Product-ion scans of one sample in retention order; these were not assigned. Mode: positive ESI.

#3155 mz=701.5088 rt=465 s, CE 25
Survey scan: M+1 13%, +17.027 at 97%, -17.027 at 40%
113.1512   54, 119.0859   999, 120.0892   521, 121.0925   135, 135.1204   56, 184.0737   360, 263.0809   61, 621.6467   62, 632.4581   65, 677.5743   67

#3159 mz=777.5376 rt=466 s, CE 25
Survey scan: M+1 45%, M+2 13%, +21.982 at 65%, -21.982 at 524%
97.0766   54, 120.9665   124, 207.9982   999, 570.5457   181, 592.5282   73, 777.5340   56

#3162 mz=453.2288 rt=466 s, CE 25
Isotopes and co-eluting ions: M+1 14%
102.1283   999

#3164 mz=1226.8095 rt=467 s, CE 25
203.1066   46, 219.1742   41, 259.1693   999

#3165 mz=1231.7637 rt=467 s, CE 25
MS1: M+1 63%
703.4243   88, 733.4273   45, 907.5573   63, 937.5672   115, 954.5346   74, 993.5970   84, 994.6259   90, 1156.6976   55, 1157.6670   56, 1183.7390   86, 1198.7677   999, 1231.7618   483

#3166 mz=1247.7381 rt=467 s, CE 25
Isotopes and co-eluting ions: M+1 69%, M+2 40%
134.9713   54, 1010.5736   91, 1214.7410   999, 1247.7388   354

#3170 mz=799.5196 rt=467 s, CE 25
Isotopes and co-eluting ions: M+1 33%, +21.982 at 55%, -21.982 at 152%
142.9488   42, 423.1870   76, 460.2480   58, 470.2642   148, 712.4890   999, 799.5256   169

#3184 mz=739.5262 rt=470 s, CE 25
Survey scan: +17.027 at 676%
86.0217   147, 94.7991   139, 97.4827   999, 155.7456   154, 174.6376   155, 184.0738   214, 281.0112   159, 406.6392   188

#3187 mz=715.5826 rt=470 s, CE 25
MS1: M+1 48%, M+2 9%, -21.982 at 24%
178.8991   10, 184.0739   12, 574.4935   7, 715.5828   999

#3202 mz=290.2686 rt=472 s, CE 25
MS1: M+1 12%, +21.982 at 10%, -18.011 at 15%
90.9771   52, 97.1100   36, 143.8729   44, 242.2477   138, 290.2686   999

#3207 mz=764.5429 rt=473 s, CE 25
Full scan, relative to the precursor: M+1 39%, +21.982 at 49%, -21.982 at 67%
195.0031   999, 570.5474   111, 592.5292   63, 764.5424   98

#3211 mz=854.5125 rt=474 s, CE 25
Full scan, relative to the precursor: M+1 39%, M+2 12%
198.9745   395, 786.5254   999

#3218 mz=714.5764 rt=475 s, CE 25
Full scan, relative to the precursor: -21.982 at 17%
109.1010   33, 124.0819   37, 143.8699   35, 146.9818   53, 184.0734   151, 221.0605   39, 573.4823   58, 714.5804   999

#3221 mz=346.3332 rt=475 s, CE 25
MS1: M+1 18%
81.0707   112, 83.0862   75, 121.1024   69, 182.8887   67, 346.3337   999

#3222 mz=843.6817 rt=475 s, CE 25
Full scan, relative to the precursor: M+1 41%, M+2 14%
102.1283   999, 785.5151   57, 786.5137   71

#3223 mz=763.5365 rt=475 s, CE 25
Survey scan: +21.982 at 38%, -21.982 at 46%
195.0033   999, 569.5425   113, 591.5234   45, 763.5333   76

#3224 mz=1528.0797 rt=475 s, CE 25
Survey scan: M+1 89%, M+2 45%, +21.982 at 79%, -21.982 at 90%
87.3919   53, 198.9746   385, 786.5250   999

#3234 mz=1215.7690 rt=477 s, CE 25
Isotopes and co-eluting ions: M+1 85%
135.0752   13, 135.0863   55, 146.8947   8, 149.0276   7, 195.9973   8, 219.1759   7, 340.2917   9, 703.4143   20, 893.2255   8, 937.5717   25, 1215.7703   999

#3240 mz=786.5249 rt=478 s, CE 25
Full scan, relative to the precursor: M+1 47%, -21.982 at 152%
184.0736   51, 198.9746   864, 216.9852   63, 522.3195   42, 544.3022   38, 786.5253   999

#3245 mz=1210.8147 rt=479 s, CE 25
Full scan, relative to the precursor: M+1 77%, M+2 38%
203.1068   52, 259.1695   999

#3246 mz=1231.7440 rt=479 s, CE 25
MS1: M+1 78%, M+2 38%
97.0175   16, 129.1475   19, 136.8612   48, 260.0108   20, 341.0527   18, 429.2585   17, 447.0332   17, 1231.7454   999

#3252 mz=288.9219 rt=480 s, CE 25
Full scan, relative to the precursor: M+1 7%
90.9773   999, 97.4823   77, 199.0476   42, 220.9344   391

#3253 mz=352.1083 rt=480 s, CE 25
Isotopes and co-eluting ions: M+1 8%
97.4843   170, 102.1282   999, 103.8305   70, 220.6384   75

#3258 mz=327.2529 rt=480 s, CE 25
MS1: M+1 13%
89.0604   822, 89.8804   252, 95.0859   497, 109.1019   517, 123.1173   331, 127.1122   713, 181.0173   240, 327.2525   999

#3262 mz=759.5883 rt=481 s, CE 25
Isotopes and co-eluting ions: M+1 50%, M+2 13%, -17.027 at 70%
93.8663   50, 141.0191   53, 184.0739   187, 187.9280   50, 202.1968   47, 225.2215   82, 570.5475   999

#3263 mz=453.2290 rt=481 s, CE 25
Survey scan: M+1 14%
97.4843   75, 102.1283   999

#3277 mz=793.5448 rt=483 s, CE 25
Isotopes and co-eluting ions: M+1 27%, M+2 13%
86.0971   245, 146.9820   132, 542.4914   968, 666.4836   999, 725.5576   805

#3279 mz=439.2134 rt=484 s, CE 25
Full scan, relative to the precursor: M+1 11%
88.1127   442, 95.0202   144, 102.1283   999

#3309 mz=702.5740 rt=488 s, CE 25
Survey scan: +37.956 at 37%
184.0735   999, 561.4885   66

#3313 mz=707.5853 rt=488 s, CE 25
184.0735   999, 185.0770   164

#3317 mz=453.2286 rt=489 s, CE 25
97.4804   68, 102.1283   999

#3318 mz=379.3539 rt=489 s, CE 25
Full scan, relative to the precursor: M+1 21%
97.4805   17, 323.2919   20, 365.7306   6, 379.3545   999

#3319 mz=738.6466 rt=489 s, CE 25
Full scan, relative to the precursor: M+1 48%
86.0971   42, 184.0735   999

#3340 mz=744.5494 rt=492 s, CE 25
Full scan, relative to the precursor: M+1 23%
86.0971   78, 162.9559   88, 184.0735   999, 685.4186   42

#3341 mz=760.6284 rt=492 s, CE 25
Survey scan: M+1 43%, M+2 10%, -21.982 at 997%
77.9501   52, 86.0971   236, 146.9819   160, 577.5634   999, 701.5558   787, 760.6293   302

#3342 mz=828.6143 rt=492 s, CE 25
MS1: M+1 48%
77.9508   63, 86.0971   379, 146.9818   372, 184.0733   149, 577.5634   986, 623.5014   57, 645.4853   545, 701.5561   999, 760.6293   833, 769.4788   221

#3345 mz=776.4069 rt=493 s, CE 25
86.0972   250, 162.9559   409, 184.0737   999, 593.5389   82, 717.5298   416

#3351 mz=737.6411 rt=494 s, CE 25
86.0971   43, 184.0736   999

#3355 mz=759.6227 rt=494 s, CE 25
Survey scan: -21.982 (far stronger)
86.0971   304, 146.9820   194, 184.0734   73, 576.5574   999, 577.5634   122, 700.5497   736, 701.5549   106, 759.6237   324

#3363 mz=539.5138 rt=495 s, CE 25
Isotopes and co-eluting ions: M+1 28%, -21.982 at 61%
301.0585   7, 302.0584   10, 330.3322   7, 395.9535   7, 404.1289   8, 453.9960   7, 539.5148   999

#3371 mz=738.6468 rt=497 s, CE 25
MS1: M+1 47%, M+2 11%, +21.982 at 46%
86.0971   40, 184.0736   999, 185.0771   137

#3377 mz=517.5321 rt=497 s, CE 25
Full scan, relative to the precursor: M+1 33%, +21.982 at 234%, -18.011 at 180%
245.2973   139, 257.2966   999, 275.3069   175, 365.7982   86

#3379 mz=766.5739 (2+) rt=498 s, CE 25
184.0736   999, 766.5744   59

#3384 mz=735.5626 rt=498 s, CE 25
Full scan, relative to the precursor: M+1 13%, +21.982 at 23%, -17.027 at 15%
86.0971   41, 184.0735   999, 185.0771   389, 186.0782   294

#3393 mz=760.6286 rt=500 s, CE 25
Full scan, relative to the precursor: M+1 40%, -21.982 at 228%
77.9498   55, 86.0961   246, 146.9819   174, 184.0733   46, 577.5634   999, 701.5557   775, 760.6294   290

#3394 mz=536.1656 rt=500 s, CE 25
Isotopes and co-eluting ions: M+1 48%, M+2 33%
91.0580   43, 149.0451   154, 167.0556   237, 223.0638   53, 239.0951   84, 281.0512   104, 299.0619   999, 344.9767   128, 359.0289   114, 415.0370   228, 503.1078   59

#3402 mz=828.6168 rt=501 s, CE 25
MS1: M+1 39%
77.9503   72, 86.0971   308, 146.9821   269, 184.0724   47, 577.5634   999, 580.2133   51, 580.2952   69, 645.4846   199, 701.5555   962, 741.4391   193, 760.6285   762, 769.4736   92

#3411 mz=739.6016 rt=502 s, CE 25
86.0971   43, 184.0735   999, 185.0770   121

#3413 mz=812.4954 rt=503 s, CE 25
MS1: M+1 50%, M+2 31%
86.0971   335, 146.9819   701, 184.0729   99, 549.4895   187, 571.4686   523, 580.2474   44, 627.5328   90, 671.4984   87, 695.4628   553, 753.4857   42, 754.5356   999

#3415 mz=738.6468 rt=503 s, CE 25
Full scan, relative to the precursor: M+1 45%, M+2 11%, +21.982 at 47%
184.0735   999

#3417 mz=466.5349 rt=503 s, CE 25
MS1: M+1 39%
97.4823   26, 360.9213   5, 466.5352   999

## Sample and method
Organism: Homo sapiens
Instrument: Thermo Q Exactive Orbitrap
Run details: blank or medium control
Strain: RCC4
Genotype: control shRNA (shNC)
Medium: DMEM with 10% fetal bovine serum
Extract: methanol-chloroform lipid extraction
Material: renal cancer cells
Method: positive ion mode
Dataset: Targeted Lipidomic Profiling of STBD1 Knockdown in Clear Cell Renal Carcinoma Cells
